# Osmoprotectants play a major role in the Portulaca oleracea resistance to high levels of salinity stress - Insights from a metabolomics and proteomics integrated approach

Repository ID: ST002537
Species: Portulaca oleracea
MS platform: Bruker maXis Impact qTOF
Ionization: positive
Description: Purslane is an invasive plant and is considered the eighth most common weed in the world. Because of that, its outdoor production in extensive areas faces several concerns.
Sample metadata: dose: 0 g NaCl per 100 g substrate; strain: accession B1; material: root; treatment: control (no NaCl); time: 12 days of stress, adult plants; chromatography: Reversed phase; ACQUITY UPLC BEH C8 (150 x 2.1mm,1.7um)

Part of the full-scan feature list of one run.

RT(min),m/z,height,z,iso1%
5.70,294.9,3.1e3,-,-
5.75,294.9,3.5e3,-,-
5.78,371.3,2.8e3,-,-
5.82,762.6,8.8e3,-,-
5.82,294.9,3.6e3,-,-
5.83,323.1,3.0e3,-,-
5.84,425.4,2.8e3,-,-
5.88,371.3,2.9e3,-,-
5.88,294.9,2.6e3,-,-
5.90,323.1,3.4e3,-,-
5.91,622.0,3.7e3,-,-
5.97,294.9,3.2e3,-,-
6.02,763.6,3.1e3,-,-
6.15,762.6,4.8e3,-,-
6.15,323.1,3.0e3,-,-
6.16,790.6,3.5e3,-,-
6.24,323.1,3.5e3,-,-
6.27,872.7,3.2e3,-,-
6.28,469.3,3.6e3,-,-
6.28,371.3,2.9e3,-,-
6.29,894.7,3.1e3,-,-
6.32,294.9,3.1e3,-,-
6.35,762.6,3.7e3,-,-
6.42,323.1,2.8e3,-,-
6.42,307.2,2.7e3,-,-
6.42,294.9,2.7e3,-,-
6.49,294.9,2.9e3,-,-
6.53,762.6,3.4e3,-,-
6.54,294.9,3.2e3,-,-
6.57,294.9,3.3e3,-,-
6.62,567.4,4.5e3,1,44
6.62,531.4,4.0e3,-,-
6.62,546.5,3.1e3,-,-
6.64,523.4,2.8e3,1,44
6.65,545.5,8.0e3,-,-
6.68,501.4,4.5e3,-,-
6.72,323.1,2.8e3,-,-
6.81,294.9,3.0e3,-,-
6.82,371.3,2.7e3,-,-
6.83,586.4,3.1e3,-,-
